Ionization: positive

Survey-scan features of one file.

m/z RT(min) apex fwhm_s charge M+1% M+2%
412.778 6.98 5.9e3 30 - - -
133.063 6.98 3.4e3 30 - - -
504.340 6.98 3.4e3 3 - - -
538.343 6.98 2.8e3 11 - - -
413.272 6.98 6.0e3 27 - - -
371.767 6.98 6.0e3 27 2 57 -
297.239 6.98 3.3e3 5 1 21 -
574.387 6.98 2.8e3 4 1 34 -
217.107 6.99 5.2e3 2 - - -
627.533 6.99 4.4e3 31 1 40 -
648.462 6.99 3.5e3 6 1 45 -
508.337 6.99 3.5e3 4 - - -
115.963 6.99 6.1e3 63 - - -
604.439 6.99 4.0e3 6 - - -
441.187 7.00 4.9e3 3 1 23 -
560.413 7.00 3.2e3 7 - - -
372.268 7.00 2.8e3 5 - - -
101.951 7.01 8.1e3 1 - - -
151.035 7.01 5.6e3 16 - - -
566.276 7.02 2.0e4 3 1 29 -
572.369 7.02 1.3e4 2 - - -
780.547 7.02 9.9e3 2 1 43 -
588.258 7.02 5.9e3 2 - - -
448.289 7.02 5.4e3 2 - - -
893.552 7.02 4.2e3 2 - - -
605.245 7.02 2.9e3 2 - - -
269.643 7.02 2.2e4 4 2 28 -
550.386 7.02 1.6e4 3 1 24 -
520.771 7.02 7.0e3 3 - - -
302.616 7.02 6.3e3 3 - - -
867.542 7.02 5.9e3 2 1 45 -
493.809 7.02 5.7e3 3 - - -
583.269 7.02 5.5e3 3 1 26 -
529.255 7.02 5.3e3 2 - - -
512.282 7.02 5.0e3 3 2 83 -
271.980 7.02 4.6e3 3 - - -
620.190 7.02 3.1e3 3 1 42 -
832.577 7.02 2.9e3 4 - - -
262.156 7.02 2.9e3 3 - - -
611.921 7.02 2.8e3 2 2 66 -
538.244 7.03 2.3e4 3 1 26 37
963.638 7.03 1.6e4 3 1 37 11
518.254 7.03 1.3e4 4 1 16 -
504.533 7.03 1.0e4 2 - - -
500.246 7.03 8.6e3 4 - - -
483.945 7.03 7.5e3 2 - - -
985.612 7.03 6.7e3 3 1 54 26
464.531 7.03 5.7e3 2 - - -
279.612 7.03 4.5e3 3 - - -
760.928 7.03 4.2e3 3 2 75 -
252.649 7.03 4.2e3 4 2 42 -
530.255 7.03 3.9e3 2 - - -
367.184 7.03 3.6e3 4 - - -
579.271 7.03 3.0e3 3 - - -
310.309 7.03 2.2e4 3 1 19 -
273.163 7.03 1.2e4 3 - - -
290.139 7.03 7.6e3 4 - - -
421.270 7.03 5.6e3 3 - - -
781.949 7.04 5.1e3 3 2 82 -
459.218 7.04 3.2e3 3 - - -
531.307 7.04 1.1e4 3 2 54 -
541.293 7.04 9.9e3 3 2 51 -
502.781 7.04 3.1e3 3 2 88 -
514.333 7.05 1.7e4 3 2 68 -
273.674 7.05 1.0e4 3 - - -
370.366 7.05 9.5e3 4 1 23 -
533.304 7.05 7.2e3 2 2 43 -
500.799 7.05 5.0e3 3 - - -
491.793 7.05 3.5e3 3 - - -
184.072 7.05 1.3e4 4 - - -
283.661 7.05 6.3e3 1 2 31 -
794.990 7.05 5.4e3 3 2 92 -
274.171 7.05 3.7e3 4 2 50 -
552.331 7.06 1.6e4 3 2 45 -
805.025 7.06 1.5e4 3 2 87 -
294.188 7.06 1.3e4 4 2 47 -
530.377 7.06 1.2e4 4 - - -
808.026 7.06 8.9e3 3 1 66 -
283.175 7.06 6.8e3 3 - - -
528.918 7.06 6.5e3 2 - - -
177.957 7.06 4.7e3 6 - - -
839.523 7.06 4.6e3 3 2 93 -
299.653 7.06 3.3e3 4 - - -
847.513 7.06 3.2e3 3 2 82 -
550.283 7.06 3.0e3 2 2 72 -
797.035 7.06 3.0e3 3 2 114 -
323.638 7.06 1.7e4 4 2 29 -
535.356 7.06 1.3e4 3 2 103 -
592.346 7.06 1.1e4 4 1 34 21
626.300 7.06 8.9e3 4 1 23 30
332.628 7.06 7.3e3 5 2 32 -
375.215 7.06 6.2e3 2 3 61 -
312.160 7.06 4.3e3 4 2 33 -
272.656 7.06 4.3e3 3 - - -
295.186 7.06 3.4e3 3 - - -
314.030 7.06 3.2e3 4 - - -
571.304 7.06 3.2e3 3 2 63 -
631.329 7.07 2.2e4 5 1 22 -
625.314 7.07 1.5e4 4 - - -
554.332 7.07 1.1e4 3 2 57 -
311.163 7.07 9.2e3 4 2 38 -
303.192 7.07 7.5e3 5 2 53 -
315.650 7.07 6.6e3 5 1 28 -
585.830 7.07 4.7e3 4 2 44 -
388.202 7.07 3.7e3 4 2 43 -
593.811 7.07 3.3e3 3 - - -
646.275 7.07 1.5e4 4 1 44 22
614.337 7.07 7.6e3 4 1 28 -
630.303 7.07 4.7e3 4 - - -
622.383 7.07 3.7e3 3 - - -
333.624 7.07 3.1e3 4 - - -
600.401 7.08 1.2e4 3 1 29 -
735.419 7.08 5.7e3 4 1 43 -
442.388 7.08 5.1e3 3 1 23 -
332.132 7.08 3.1e3 3 - - -
468.441 7.08 5.2e3 3 1 31 -
632.946 7.08 3.0e3 5 - - -
343.286 7.09 6.1e3 21 - - -
475.281 7.09 5.8e3 7 1 22 -
396.382 7.09 5.7e3 3 1 26 -
339.288 7.10 6.1e3 10 1 26 -
429.320 7.11 2.7e3 3 - - -
385.289 7.11 3.8e3 4 1 25 -
217.107 7.12 5.0e3 2 - - -
297.240 7.12 4.4e3 4 - - -
530.321 7.13 1.1e4 3 1 25 -
341.266 7.13 6.5e3 2 - - -
490.331 7.13 4.4e3 3 - - -
503.245 7.13 3.9e3 4 - - -
273.646 7.13 6.9e3 3 2 31 -
466.327 7.13 5.7e3 3 1 26 -
724.530 7.13 3.6e3 7 - - -
367.322 7.14 4.4e3 4 1 31 -
255.945 7.14 3.5e3 5 - - -
425.265 7.14 1.3e4 3 1 25 -
403.282 7.14 6.6e3 3 1 26 -
513.294 7.15 3.3e3 3 1 32 -
550.623 7.15 1.8e4 3 - - -
634.336 7.15 9.5e3 3 1 29 -
286.681 7.15 4.0e3 4 2 50 -
336.647 7.15 3.7e3 3 - - -
311.258 7.15 3.6e3 3 1 21 -
221.117 7.15 3.1e3 3 - - -
651.328 7.15 2.9e3 3 1 36 -
344.258 7.15 2.8e3 5 - - -
239.969 7.15 2.8e3 2 - - -
516.389 7.15 2.7e3 3 - - -
303.671 7.16 4.5e3 3 - - -
588.340 7.16 3.3e3 4 1 36 -
344.263 7.16 2.9e3 5 - - -
214.918 7.16 9.1e3 9 - - -
450.316 7.16 4.6e3 2 - - -
251.117 7.16 3.0e3 5 - - -
362.237 7.16 2.9e3 11 - - -
225.911 7.17 7.5e3 14 1 17 -
261.130 7.17 3.9e3 5 - - -
251.120 7.17 2.9e3 2 - - -
488.357 7.17 1.8e4 7 - - -
485.260 7.17 7.5e3 4 - - -
501.229 7.18 4.0e3 6 - - -
125.085 7.18 6.1e3 8 - - -
217.104 7.19 5.1e3 11 - - -
706.525 7.20 2.8e3 2 1 46 -
526.314 7.20 2.2e4 10 1 24 -
409.165 7.20 3.7e3 3 1 30 -
359.150 7.21 1.2e4 3 1 22 -
285.221 7.21 1.0e4 3 1 20 -
325.200 7.21 6.5e3 3 - - -
548.294 7.21 5.6e3 12 1 25 -
267.210 7.21 3.3e3 3 - - -
347.196 7.21 3.1e3 3 - - -
485.302 7.22 2.0e4 3 2 56 -
806.564 7.22 7.6e3 4 1 36 -
567.272 7.22 5.9e3 3 - - -
781.553 7.22 5.6e3 4 - - -
893.557 7.22 4.6e3 4 1 46 28
300.288 7.22 4.4e3 3 - - -
798.539 7.22 4.2e3 4 1 30 -
282.638 7.22 4.2e3 3 - - -
768.576 7.22 4.1e3 5 - - -
265.166 7.22 3.9e3 4 2 53 -
450.327 7.22 3.9e3 2 1 22 -
477.315 7.22 3.7e3 3 2 56 -
754.536 7.22 3.5e3 4 1 32 -
824.556 7.22 3.3e3 6 - - -
632.431 7.22 3.0e3 4 1 35 -
244.654 7.22 2.9e3 3 - - -
728.578 7.22 2.8e3 2 - - -
280.098 7.22 2.7e3 9 - - -
466.831 7.23 2.1e4 2 - - -
445.269 7.23 1.8e4 5 1 21 8
522.247 7.23 1.4e4 4 1 29 44
484.250 7.23 9.5e3 4 - - -
312.326 7.23 8.0e3 4 1 23 -
867.541 7.23 6.7e3 4 1 51 -
502.257 7.23 6.4e3 5 1 25 -
261.646 7.23 5.8e3 5 - - -
392.291 7.23 5.2e3 4 - - -
969.596 7.23 4.4e3 3 1 46 -
282.635 7.23 4.2e3 5 - - -
832.583 7.23 4.2e3 5 1 42 -
478.327 7.23 4.2e3 11 - - -
253.652 7.24 7.8e3 4 - - -
448.314 7.24 7.6e3 4 - - -
534.304 7.24 6.3e3 4 1 34 24
388.390 7.24 6.2e3 2 1 31 -
463.256 7.24 4.2e3 5 - - -
282.143 7.24 4.1e3 3 - - -
274.168 7.24 3.7e3 4 - - -
273.667 7.24 6.3e3 4 - - -
388.395 7.24 6.2e3 3 1 31 -
341.303 7.24 5.6e3 13 - - -
274.171 7.24 4.1e3 3 - - -
733.402 7.25 8.0e3 3 1 36 -
274.673 7.25 6.2e3 4 - - -
273.663 7.25 5.9e3 5 - - -
767.408 7.25 2.9e3 3 1 43 -
379.281 7.26 6.8e3 3 1 24 -
209.120 7.26 3.2e3 3 2 32 -
478.386 7.26 5.8e3 1 1 28 -
445.121 7.26 5.1e3 3 1 42 -
401.266 7.26 5.0e3 3 1 30 -
282.281 7.28 4.5e3 3 - - -
335.148 7.28 3.9e3 7 - - -
496.340 7.28 3.0e3 5 - - -
317.179 7.29 6.9e3 3 1 20 -
371.766 7.30 6.4e3 22 - - -
400.271 7.30 3.7e3 26 2 58 -
751.410 7.31 1.2e4 3 1 37 11
514.328 7.32 6.1e3 4 - - -
338.345 7.32 2.8e3 5 - - -
514.323 7.32 5.8e3 3 - - -
189.130 7.32 2.7e3 2 - - -
377.265 7.33 1.4e4 3 - - -
337.273 7.33 1.4e4 3 - - -
197.620 7.33 3.4e3 3 - - -
319.194 7.33 3.0e3 3 - - -
263.237 7.33 1.4e4 3 - - -
439.235 7.33 1.0e4 3 1 23 -
245.227 7.33 7.5e3 2 - - -
355.283 7.33 7.3e3 5 1 34 -
340.391 7.33 5.6e3 3 - - -
534.391 7.33 3.7e3 6 1 24 -
493.319 7.34 1.6e4 3 - - -
413.271 7.34 7.6e3 29 - - -
538.343 7.34 3.7e3 17 1 20 -
279.229 7.35 1.2e4 4 1 19 -
166.106 7.35 3.0e3 14 - - -
412.778 7.36 6.3e3 30 - - -
407.271 7.36 3.3e3 4 - - -
311.257 7.36 3.0e3 5 - - -
326.305 7.37 7.2e3 5 1 24 -
504.342 7.37 5.0e3 12 - - -
362.237 7.37 3.3e3 15 - - -
344.258 7.37 4.2e3 4 1 23 -
752.519 7.37 2.8e3 11 - - -
225.911 7.38 7.0e3 4 1 15 -
399.769 7.38 8.4e3 31 - - -
133.063 7.38 3.8e3 66 - - -
184.985 7.39 8.0e3 29 - - -
337.104 7.39 3.9e3 25 - - -
372.274 7.39 3.6e3 16 - - -
186.981 7.39 3.2e3 29 - - -
284.913 7.39 2.9e3 12 - - -
516.388 7.40 2.9e3 16 - - -
143.959 7.40 5.6e3 25 - - -
751.394 7.40 3.3e3 3 1 46 -
806.570 7.40 3.1e3 3 - - -
735.417 7.41 1.9e4 2 1 38 12
361.234 7.41 1.2e4 29 - - -
217.104 7.41 6.1e3 9 - - -
496.340 7.41 6.6e3 4 - - -
428.336 7.42 5.2e3 25 - - -
478.327 7.42 5.0e3 16 1 27 -
514.326 7.42 4.1e3 4 - - -
134.117 7.43 3.7e3 30 - - -
354.285 7.43 3.5e3 59 - - -
371.763 7.43 4.7e3 18 - - -
538.385 7.44 1.2e4 3 1 25 -
560.373 7.45 4.0e3 3 - - -
386.168 7.46 1.3e4 3 - - -
453.159 7.46 3.1e3 4 - - -
351.217 7.46 2.1e4 3 - - -
293.225 7.46 9.7e3 3 1 23 -
435.180 7.46 7.7e3 4 1 27 -
383.164 7.46 5.3e3 3 1 25 -
744.558 7.46 5.1e3 25 - - -
832.581 7.46 4.9e3 5 - - -
261.130 7.46 4.7e3 15 - - -
247.167 7.46 4.0e3 4 - - -
259.166 7.46 3.5e3 3 - - -
452.170 7.46 3.5e3 3 - - -
389.171 7.46 3.4e3 3 - - -
245.151 7.46 3.0e3 3 - - -
128.061 7.46 3.0e3 3 - - -
353.216 7.46 2.8e3 3 - - -
115.054 7.46 2.7e3 3 - - -
518.358 7.47 9.1e3 3 1 27 -
717.410 7.47 4.0e3 2 1 46 58
754.534 7.47 3.8e3 6 1 27 -
807.568 7.47 3.1e3 4 - - -
269.227 7.47 3.0e3 3 - - -
480.344 7.47 3.7e3 5 - - -
768.576 7.48 5.1e3 5 - - -
305.245 7.48 1.0e4 4 - - -
679.417 7.49 6.2e3 3 1 39 -
378.300 7.50 4.7e3 3 - - -
166.105 7.50 3.0e3 7 - - -
713.444 7.50 2.8e3 14 - - -
217.104 7.50 5.8e3 7 - - -
225.911 7.50 5.7e3 6 - - -
384.307 7.50 2.8e3 4 - - -
151.035 7.51 6.1e3 1 - - -
280.098 7.51 6.1e3 11 - - -
346.258 7.51 4.6e3 2 - - -
382.317 7.51 4.3e3 2 - - -
132.055 7.51 2.7e3 2 - - -
256.263 7.51 1.5e4 4 1 18 -
343.285 7.51 1.4e4 26 - - -
665.464 7.51 6.0e3 36 - - -
428.332 7.51 4.8e3 6 - - -
149.081 7.51 4.2e3 29 - - -
504.348 7.51 4.1e3 4 - - -
752.528 7.51 3.3e3 6 - - -
790.552 7.51 2.8e3 14 - - -
125.084 7.52 7.4e3 15 - - -
724.519 7.52 3.7e3 16 - - -
768.566 7.52 3.5e3 3 - - -
284.913 7.52 3.1e3 4 - - -
229.139 7.52 4.8e3 4 - - -
182.961 7.52 3.9e3 92 - - -
166.106 7.52 2.9e3 6 - - -
893.559 7.52 2.7e3 9 1 43 -
732.550 7.53 6.6e3 12 - - -
378.297 7.53 4.1e3 3 - - -
381.298 7.53 2.8e3 3 - - -
310.308 7.54 2.9e3 8 - - -
352.177 7.54 1.3e4 3 1 20 37
311.150 7.54 1.3e4 2 1 25 35
219.210 7.54 1.1e4 3 - - -
334.204 7.54 5.2e3 3 1 18 -
255.232 7.54 3.9e3 3 - - -
293.180 7.54 3.4e3 2 - - -
735.676 7.55 1.8e4 3 - - -
742.775 7.55 1.6e4 2 - - -
796.549 7.55 9.7e3 2 1 41 -
755.493 7.56 4.6e3 2 - - -
781.394 7.56 2.8e3 2 1 48 -
159.076 7.56 2.1e4 3 - - -
753.363 7.56 1.3e4 3 1 33 43
378.183 7.56 1.1e4 3 2 40 -
325.139 7.56 9.9e3 3 1 16 -
360.209 7.56 9.9e3 3 2 61 -
585.319 7.56 5.0e3 3 1 29 -
714.950 7.56 3.5e3 1 - - -
490.219 7.56 3.3e3 3 - - -
716.914 7.56 3.0e3 2 - - -
530.256 7.56 2.7e3 2 - - -
804.398 7.57 1.1e4 3 1 38 -
721.558 7.58 3.2e3 3 - - -
259.170 7.58 2.0e4 2 1 16 -
484.436 7.58 1.5e4 2 1 31 -
510.452 7.58 1.5e4 2 1 30 -
774.606 7.58 7.0e3 25 1 36 -
411.179 7.58 6.8e3 5 1 26 -
565.312 7.58 6.1e3 13 - - -
249.185 7.58 5.0e3 3 - - -
223.167 7.58 5.0e3 3 - - -
739.403 7.58 3.5e3 4 - - -
599.501 7.58 3.5e3 26 1 39 -
629.550 7.58 3.4e3 28 - - -
601.517 7.58 3.3e3 52 1 46 -
327.215 7.59 2.3e4 3 1 29 -
733.380 7.59 2.3e4 2 1 41 -
768.581 7.59 2.1e4 3 1 35 21
235.169 7.59 2.1e4 3 1 19 -
669.416 7.59 1.6e4 4 1 34 9
717.683 7.59 1.3e4 2 - - -
687.390 7.59 1.1e4 3 1 40 41
359.165 7.59 1.1e4 4 - - -
207.136 7.59 1.1e4 3 1 13 -
341.303 7.59 1.0e4 13 - - -
605.548 7.59 9.8e3 36 1 40 -
734.567 7.59 9.1e3 39 - - -
724.520 7.59 8.6e3 4 - - -
744.564 7.59 8.1e3 10 - - -
627.532 7.59 8.1e3 39 1 42 -
577.519 7.59 7.1e3 38 1 33 -
245.227 7.59 6.5e3 3 1 21 -
128.061 7.59 6.0e3 3 - - -
365.162 7.59 5.6e3 5 - - -
203.179 7.59 5.6e3 3 - - -
115.053 7.59 5.2e3 3 - - -
794.588 7.59 4.7e3 4 - - -
703.845 7.59 4.2e3 3 - - -
804.550 7.59 4.2e3 3 - - -
177.162 7.59 4.1e3 3 - - -
209.153 7.59 4.0e3 4 - - -
718.553 7.59 4.0e3 8 - - -
191.179 7.59 3.8e3 3 - - -
